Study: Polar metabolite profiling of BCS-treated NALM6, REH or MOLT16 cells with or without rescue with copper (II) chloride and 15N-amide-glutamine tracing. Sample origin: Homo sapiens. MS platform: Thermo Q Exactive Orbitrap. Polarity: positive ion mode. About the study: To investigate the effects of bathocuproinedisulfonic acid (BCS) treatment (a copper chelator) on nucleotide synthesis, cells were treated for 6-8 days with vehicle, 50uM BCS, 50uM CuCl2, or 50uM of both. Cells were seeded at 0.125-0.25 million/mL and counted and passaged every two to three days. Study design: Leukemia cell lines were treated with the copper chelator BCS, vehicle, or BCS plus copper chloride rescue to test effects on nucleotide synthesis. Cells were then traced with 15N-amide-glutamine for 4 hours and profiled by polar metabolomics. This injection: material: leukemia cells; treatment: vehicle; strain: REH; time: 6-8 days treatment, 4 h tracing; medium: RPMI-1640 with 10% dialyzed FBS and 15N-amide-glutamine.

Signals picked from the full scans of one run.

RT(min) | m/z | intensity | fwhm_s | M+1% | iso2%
10.93 | 408.112 | 1.7e5 | 67 | - | -
10.93 | 129.066 | 1.5e5 | 9 | - | -
10.93 | 155.082 | 1.4e5 | 9 | - | -
10.93 | 137.071 | 1.4e5 | 58 | - | -
10.93 | 161.056 | 1.4e5 | 25 | - | -
10.93 | 117.102 | 1.3e5 | 505 | - | -
10.93 | 457.303 | 1.1e5 | 21 | - | -
10.93 | 346.087 | 1.0e5 | 40 | - | -
10.93 | 423.124 | 9.8e4 | 31 | - | -
10.93 | 302.086 | 8.0e4 | 12 | - | -
10.93 | 228.232 | 7.8e4 | 19 | - | -
10.95 | 273.036 | 6.9e5 | 15 | - | -
10.95 | 313.029 | 2.2e5 | 15 | - | -
10.95 | 281.037 | 8.3e4 | 10 | - | -
10.98 | 318.080 | 8.1e5 | 16 | 11 | -
10.98 | 484.129 | 5.3e5 | 19 | 20 | -
10.98 | 385.037 | 1.6e5 | 16 | - | -
10.98 | 318.092 | 1.5e5 | 18 | - | -
10.98 | 467.101 | 1.2e5 | 16 | - | -
11.00 | 389.080 | 1.8e5 | 18 | - | -
11.00 | 243.061 | 1.1e5 | 21 | - | -
11.00 | 291.047 | 8.9e4 | 10 | - | -
11.03 | 138.056 | 8.8e5 | 6 | - | -
11.03 | 320.060 | 5.7e5 | 38 | - | -
11.03 | 349.086 | 3.8e5 | 24 | - | -
11.03 | 680.475 | 1.3e5 | 126 | - | -
11.03 | 376.097 | 1.3e5 | 12 | - | -
11.03 | 397.124 | 1.0e5 | 9 | - | -
11.03 | 380.117 | 7.3e4 | 9 | - | -
11.03 | 230.175 | 7.0e4 | 19 | - | -
11.05 | 313.066 | 4.6e5 | 16 | - | -
11.05 | 331.076 | 3.3e5 | 18 | - | -
11.05 | 310.076 | 3.0e5 | 31 | - | -
11.05 | 274.055 | 2.7e5 | 24 | - | -
11.05 | 222.061 | 2.4e5 | 25 | - | -
11.05 | 214.091 | 2.2e5 | 184 | - | -
11.05 | 424.108 | 2.0e5 | 31 | - | -
11.05 | 335.059 | 1.2e5 | 25 | - | -
11.05 | 380.081 | 1.0e5 | 56 | - | -
11.05 | 113.023 | 9.8e4 | 12 | - | -
11.05 | 178.123 | 7.7e4 | 362 | - | -
11.08 | 308.097 | 6.1e5 | 28 | - | -
11.08 | 338.071 | 3.6e5 | 52 | - | -
11.08 | 275.039 | 3.3e5 | 16 | - | -
11.08 | 180.051 | 3.3e5 | 15 | - | -
11.08 | 252.071 | 2.6e5 | 22 | - | -
11.08 | 282.081 | 2.3e5 | 28 | - | -
11.08 | 627.946 | 2.1e5 | 18 | - | -
11.08 | 551.955 | 1.8e5 | 19 | - | -
11.08 | 292.065 | 1.8e5 | 49 | - | -
11.08 | 553.945 | 1.6e5 | 21 | - | -
11.08 | 479.114 | 1.2e5 | 19 | - | -
11.08 | 364.086 | 1.2e5 | 23 | - | -
11.08 | 302.049 | 1.1e5 | 41 | - | -
11.08 | 219.050 | 8.7e4 | 7 | - | -
11.08 | 525.030 | 6.8e4 | 12 | - | -
11.10 | 405.008 | 8.0e5 | 18 | - | -
11.10 | 533.965 | 6.4e5 | 16 | - | -
11.10 | 574.990 | 3.7e5 | 16 | - | -
11.10 | 746.096 | 3.1e5 | 15 | 26 | -
11.10 | 139.018 | 2.1e5 | 23 | - | -
11.10 | 568.058 | 2.1e5 | 12 | - | -
11.10 | 200.041 | 1.9e5 | 13 | - | -
11.10 | 216.018 | 1.4e5 | 12 | - | -
11.10 | 241.067 | 1.2e5 | 12 | - | -
11.10 | 81.999 | 1.0e5 | 13 | - | -
11.10 | 567.968 | 9.8e4 | 16 | - | -
11.10 | 426.068 | 9.3e4 | 21 | - | -
11.10 | 338.341 | 7.8e4 | 15 | - | -
11.12 | 239.066 | 7.9e5 | 7 | - | -
11.12 | 423.032 | 7.6e5 | 16 | - | -
11.12 | 164.103 | 7.3e5 | 9 | - | -
11.12 | 203.067 | 6.9e5 | 6 | - | -
11.12 | 584.088 | 6.8e5 | 15 | - | -
11.12 | 339.102 | 6.3e5 | 13 | - | -
11.12 | 589.009 | 6.2e5 | 16 | 27 | 89
11.12 | 213.087 | 6.1e5 | 6 | - | -
11.12 | 247.092 | 6.0e5 | 9 | - | -
11.12 | 171.077 | 5.7e5 | 6 | - | -
11.12 | 274.103 | 5.5e5 | 4 | - | -
11.12 | 384.076 | 5.4e5 | 6 | - | -
11.12 | 277.102 | 5.3e5 | 9 | - | -
11.12 | 260.076 | 5.1e5 | 16 | - | -
11.12 | 233.076 | 4.7e5 | 7 | - | -
11.12 | 147.077 | 3.1e5 | 7 | - | -
11.12 | 422.035 | 2.8e5 | 18 | - | -
11.12 | 506.073 | 2.7e5 | 6 | - | -
11.12 | 245.076 | 2.4e5 | 12 | - | -
11.12 | 204.087 | 2.4e5 | 9 | - | -
11.12 | 286.055 | 2.1e5 | 23 | - | -
11.12 | 97.029 | 1.9e5 | 15 | - | -
11.12 | 370.096 | 1.9e5 | 46 | - | -
11.12 | 548.995 | 1.8e5 | 16 | - | -
11.12 | 184.082 | 1.6e5 | 16 | - | -
11.12 | 448.120 | 1.5e5 | 16 | - | -
11.12 | 97.027 | 1.4e5 | 15 | - | -
11.12 | 461.103 | 1.4e5 | 16 | - | -
11.12 | 721.503 | 1.3e5 | 140 | 53 | -
11.12 | 449.103 | 1.3e5 | 24 | - | -
11.12 | 436.107 | 1.2e5 | 37 | - | -
